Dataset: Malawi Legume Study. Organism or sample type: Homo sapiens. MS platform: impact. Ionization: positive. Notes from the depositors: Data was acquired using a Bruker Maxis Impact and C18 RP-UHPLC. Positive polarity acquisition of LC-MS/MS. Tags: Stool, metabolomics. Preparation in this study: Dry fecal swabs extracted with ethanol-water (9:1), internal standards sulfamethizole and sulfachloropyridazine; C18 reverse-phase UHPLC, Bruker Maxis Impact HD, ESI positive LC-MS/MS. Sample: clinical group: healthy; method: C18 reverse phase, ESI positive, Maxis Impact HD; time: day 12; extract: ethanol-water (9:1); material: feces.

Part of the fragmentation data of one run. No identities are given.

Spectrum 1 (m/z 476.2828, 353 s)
95.085[8]
117.069[14]
119.084[11]
121.107[8]
122.026[13]
123.119[8]
132.011[17]
143.084[8]
144.106[6]
145.103[11]
155.085[12]
157.098[10]
159.120[8]
169.102[12]
173.132[6]
198.137[6]
215.016[7]
219.141[6]
268.217[8]
343.245[6]
388.220[8]
430.279[17]
431.284[6]
433.246[13]
434.235[11]
465.776[6]
474.343[8]
476.283[100]

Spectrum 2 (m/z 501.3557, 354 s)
85.025[5]
92.055[5]
106.051[8]
116.069[4]
137.068[4]
141.105[4]
146.082[4]
175.029[4]
183.057[4]
185.074[4]
202.017[4]
215.132[6]
226.961[4]
289.149[4]
314.277[4]
320.912[3]
333.260[4]
350.286[3]
382.281[6]
411.464[4]
437.220[5]
438.658[4]
451.200[3]
458.201[3]
498.253[9]
498.355[4]
499.275[4]
501.353[100]

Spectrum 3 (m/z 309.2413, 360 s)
81.067[7]
83.086[12]
95.014[7]
95.085[8]
97.064[8]
107.086[8]
112.992[7]
133.065[10]
135.071[6]
140.033[10]
151.108[9]
163.154[8]
179.154[8]
196.872[6]
205.190[7]
231.051[8]
250.160[6]
251.236[17]
254.933[7]
269.252[19]
270.247[7]
271.949[6]
279.727[13]
307.151[8]
309.237[100]

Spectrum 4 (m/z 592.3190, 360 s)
180.102[33]
181.108[6]
259.140[2]
273.160[9]
299.139[29]
300.141[9]
301.154[100]
302.159[15]
303.168[31]
304.178[5]
343.164[12]
344.167[2]
464.220[3]
466.235[11]
467.237[3]
589.313[3]
590.301[5]
592.323[7]

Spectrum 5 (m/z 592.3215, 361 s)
124.074[3]
180.101[34]
181.105[5]
227.121[2]
241.134[2]
242.142[3]
259.147[3]
271.140[2]
272.150[3]
273.159[11]
297.122[3]
299.139[30]
300.141[9]
301.100[2]
301.155[100]
302.158[20]
303.170[41]
304.173[7]
343.165[9]
344.172[3]
464.220[2]
466.232[13]
467.238[4]
589.298[3]
590.304[3]
592.324[8]

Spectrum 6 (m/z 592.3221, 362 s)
120.081[3]
124.076[3]
180.102[35]
181.105[3]
273.159[3]
299.139[24]
300.145[10]
301.102[4]
301.156[100]
302.159[15]
303.170[31]
304.171[5]
343.166[9]
464.220[3]
466.234[9]
467.241[3]
589.302[4]
590.305[3]
592.321[3]

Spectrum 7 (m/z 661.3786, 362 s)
148.115[5]
185.134[5]
203.077[4]
225.225[5]
229.148[7]
257.228[4]
267.155[5]
268.224[4]
287.131[4]
293.241[5]
297.120[5]
300.325[5]
302.058[4]
312.301[5]
348.134[4]
367.156[5]
394.035[4]
427.214[5]
477.503[5]
501.213[4]
507.763[5]
516.989[5]
546.006[5]
578.274[6]
620.285[5]
643.255[7]
643.376[4]
661.382[100]

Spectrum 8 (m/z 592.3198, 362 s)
124.074[2]
180.102[41]
181.106[2]
240.126[2]
273.161[8]
299.140[25]
300.144[7]
301.155[100]
302.160[17]
303.170[35]
304.173[7]
343.165[7]
344.170[3]
466.233[9]
467.232[2]
589.297[3]
592.322[5]

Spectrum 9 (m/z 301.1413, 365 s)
81.070[7]
88.038[12]
90.055[6]
97.098[6]
98.106[10]
120.088[6]
135.077[7]
135.117[7]
150.139[8]
160.951[8]
163.148[11]
180.100[11]
181.153[6]
199.173[12]
206.046[8]
245.077[12]
259.132[12]
259.980[6]
263.229[9]
271.127[6]
275.053[6]
282.253[8]
283.286[6]
284.150[6]
284.301[8]
285.192[6]
299.306[7]
301.137[100]

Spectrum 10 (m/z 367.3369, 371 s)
83.088[8]
97.112[8]
114.092[7]
121.102[12]
125.123[7]
131.087[8]
132.012[8]
135.120[9]
149.142[9]
161.132[15]
165.168[11]
177.165[13]
189.163[10]
201.165[15]
203.179[15]
205.193[11]
230.201[8]
233.230[10]
255.211[15]
256.215[10]
275.157[9]
285.258[13]
297.260[8]
310.176[9]
311.277[10]
312.138[9]
324.196[11]
367.337[100]

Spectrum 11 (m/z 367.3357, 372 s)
85.027[18]
86.094[11]
97.061[9]
114.056[11]
119.085[11]
121.101[16]
147.114[12]
163.150[18]
165.088[9]
171.002[8]
171.931[8]
175.143[9]
189.164[8]
201.177[13]
213.150[11]
229.198[18]
230.202[8]
241.193[9]
264.169[8]
277.151[8]
283.246[9]
285.255[11]
333.975[9]
348.276[8]
350.343[9]
365.134[17]
365.242[8]
367.338[100]

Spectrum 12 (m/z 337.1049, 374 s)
105.076[10]
107.088[6]
141.055[9]
149.128[5]
159.041[5]
175.017[7]
180.103[11]
207.172[6]
213.096[5]
229.138[7]
231.035[8]
254.922[6]
257.076[7]
261.096[7]
273.130[7]
287.834[6]
289.064[6]
289.162[18]
294.283[5]
301.150[8]
303.110[9]
313.208[8]
325.133[5]
328.155[8]
331.210[5]
335.219[8]
335.271[8]
337.104[100]

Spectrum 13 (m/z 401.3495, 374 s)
85.027[69]
113.131[9]
118.077[8]
124.069[7]
127.112[7]
132.009[9]
133.976[8]
146.080[9]
151.139[9]
163.141[9]
199.077[9]
226.098[11]
235.217[9]
239.238[7]
314.073[10]
336.668[9]
341.276[12]
342.167[9]
342.278[20]
346.165[10]
365.322[8]
366.996[13]
377.006[8]
381.004[9]
382.344[9]
383.336[10]
399.316[8]
401.348[100]

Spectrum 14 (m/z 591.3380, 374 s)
124.074[4]
162.100[3]
180.102[54]
181.106[10]
183.091[3]
197.110[4]
198.116[3]
225.107[4]
226.112[3]
227.121[4]
239.117[4]
258.133[4]
271.149[3]
273.161[6]
297.121[5]
299.138[100]
300.143[25]
301.155[65]
302.158[11]
303.170[50]
304.179[11]
343.166[14]
345.182[3]
464.219[11]
465.223[4]
466.243[5]
467.235[4]
589.308[13]

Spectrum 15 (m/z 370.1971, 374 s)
85.027[46]
105.071[71]
107.082[39]
119.085[37]
121.051[33]
122.030[43]
123.118[53]
123.949[39]
131.016[31]
132.012[62]
147.118[35]
153.056[31]
163.141[42]
201.161[36]
206.185[39]
228.976[47]
244.911[36]
249.186[32]
268.106[39]
310.184[49]
312.260[35]
318.031[36]
324.199[58]
348.417[36]
348.974[37]
349.013[36]
358.000[37]
368.196[100]

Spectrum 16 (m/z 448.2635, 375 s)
79.054[15]
85.027[23]
86.103[23]
106.068[14]
107.084[19]
116.069[20]
122.031[20]
132.011[100]
133.101[33]
145.060[15]
147.077[16]
148.039[21]
151.074[13]
178.121[14]
180.100[18]
212.070[20]
227.021[15]
245.090[19]
248.088[13]
265.196[14]
292.166[21]
340.294[17]
342.225[29]
384.197[18]
388.227[40]
426.042[13]
429.755[13]
445.278[13]

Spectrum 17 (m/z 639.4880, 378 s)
321.210[22]
322.212[5]
339.220[100]
340.225[21]
341.233[2]
343.224[2]
357.167[2]
357.231[82]
358.236[19]
375.242[30]
376.245[7]
393.251[2]
636.383[5]
639.488[94]

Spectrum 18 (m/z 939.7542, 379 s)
321.211[11]
339.221[43]
340.224[8]
345.238[13]
357.232[45]
358.235[9]
375.243[17]
376.246[3]
639.488[100]
640.491[38]
641.493[9]

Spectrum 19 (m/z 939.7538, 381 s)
321.211[6]
339.221[28]
340.224[5]
345.238[6]
357.232[30]
358.236[6]
375.243[13]
376.247[2]
639.488[100]
640.490[39]
641.492[9]

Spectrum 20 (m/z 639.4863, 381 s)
321.211[23]
322.213[4]
339.222[100]
340.225[18]
345.240[3]
357.232[81]
358.236[18]
359.241[2]
375.244[37]
376.246[5]
636.364[2]
639.488[82]

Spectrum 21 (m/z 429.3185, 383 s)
85.027[7]
123.118[4]
144.103[4]
151.144[5]
162.114[4]
175.997[5]
221.036[4]
265.026[5]
285.297[5]
289.167[5]
300.134[6]
305.118[6]
337.276[4]
339.231[10]
340.231[9]
345.256[4]
356.309[4]
357.239[11]
358.239[10]
359.233[8]
361.219[4]
366.253[4]
407.187[4]
409.342[4]
426.359[8]
427.233[13]
427.364[15]
429.320[100]

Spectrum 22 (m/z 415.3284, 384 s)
85.029[10]
122.029[7]
182.960[10]
223.072[9]
225.101[8]
252.085[7]
255.025[8]
278.872[7]
295.099[8]
300.122[7]
324.172[8]
339.219[38]
341.153[8]
342.232[8]
347.159[9]
357.131[8]
357.236[7]
373.273[9]
376.226[9]
380.273[10]
395.274[8]
398.293[8]
400.303[9]
407.689[7]
413.187[10]
413.315[13]
413.380[7]
415.330[100]

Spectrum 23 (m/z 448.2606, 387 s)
81.069[46]
84.085[39]
85.009[30]
85.024[44]
105.072[32]
114.055[59]
116.068[64]
119.047[34]
120.078[71]
129.070[34]
132.010[100]
133.106[57]
146.001[32]
146.023[48]
165.067[44]
165.095[74]
214.159[34]
230.988[31]
243.085[32]
299.179[64]
333.161[31]
358.234[40]
386.015[36]
388.224[37]
403.254[31]
403.312[38]
432.336[33]
445.363[33]

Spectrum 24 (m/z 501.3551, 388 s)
81.071[6]
90.975[5]
98.106[5]
137.059[6]
179.974[6]
229.125[7]
294.247[7]
305.092[6]
308.855[5]
313.273[14]
320.221[8]
334.060[12]
345.234[6]
355.222[8]
363.301[7]
372.259[5]
376.301[7]
411.182[10]
411.253[8]
413.118[6]
419.051[6]
442.268[6]
456.144[7]
482.284[8]
491.194[6]
498.286[8]
499.335[11]
501.348[100]

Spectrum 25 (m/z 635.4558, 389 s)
85.026[2]
130.085[2]
205.078[3]
321.240[5]
322.250[3]
337.104[17]
337.207[16]
337.314[2]
338.208[4]
338.243[3]
339.102[2]
343.223[3]
355.216[100]
356.218[20]
357.224[2]
373.096[3]
373.227[69]
374.229[15]
396.237[2]
478.268[2]
494.514[3]
633.358[15]
635.455[57]

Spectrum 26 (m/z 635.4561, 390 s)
126.096[4]
144.104[4]
167.027[3]
218.124[4]
268.222[3]
272.125[5]
273.099[4]
321.239[7]
322.247[4]
327.231[4]
336.951[4]
337.105[25]
337.204[23]
338.109[5]
338.207[5]
355.215[100]
356.219[21]
357.227[12]
373.227[74]
374.231[13]
375.229[4]
494.504[4]
569.189[4]
603.988[3]
617.311[4]
633.359[17]
633.494[3]
635.458[72]

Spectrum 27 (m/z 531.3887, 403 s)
81.071[2]
85.026[2]
116.071[3]
136.933[3]
144.104[2]
150.063[2]
175.103[2]
190.169[2]
211.020[2]
234.968[2]
250.051[2]
257.049[3]
272.992[3]
319.195[2]
321.196[2]
346.117[2]
388.162[2]
445.270[2]
448.134[2]
458.193[2]
462.040[2]
468.211[2]
488.215[2]
490.673[2]
512.519[3]
528.468[2]
529.297[3]
531.388[100]

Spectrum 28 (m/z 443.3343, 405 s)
77.908[3]
86.032[4]
99.988[2]
138.024[2]
150.054[3]
151.077[5]
155.010[3]
158.104[3]
165.091[3]
200.020[3]
210.042[3]
247.207[3]
262.955[4]
289.070[3]
319.203[3]
337.201[4]
338.207[3]
340.356[3]
360.287[3]
371.016[5]
374.112[4]
377.267[3]
395.241[3]
414.261[3]
426.318[3]
426.350[3]
441.387[5]
443.334[100]

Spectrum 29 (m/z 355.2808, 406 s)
111.120[7]
119.083[7]
120.068[6]
123.116[7]
129.069[11]
146.105[8]
147.087[6]
165.092[5]
213.164[6]
257.278[9]
275.002[8]
278.149[7]
278.173[7]
291.121[6]
309.197[7]
331.262[7]
331.295[11]
332.314[5]
337.312[7]
338.357[11]
339.294[6]
349.316[10]
355.283[100]

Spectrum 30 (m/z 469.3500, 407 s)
98.984[12]
103.051[8]
106.052[6]
115.037[9]
119.081[7]
140.065[8]
142.025[5]
156.067[7]
216.075[7]
223.975[7]
263.165[5]
264.929[6]
285.246[7]
303.183[5]
321.238[7]
323.190[7]
341.107[7]
346.166[8]
348.239[6]
371.438[7]
375.241[7]
377.307[6]
380.734[7]
399.833[7]
401.212[5]
407.139[6]
452.787[6]
469.351[100]
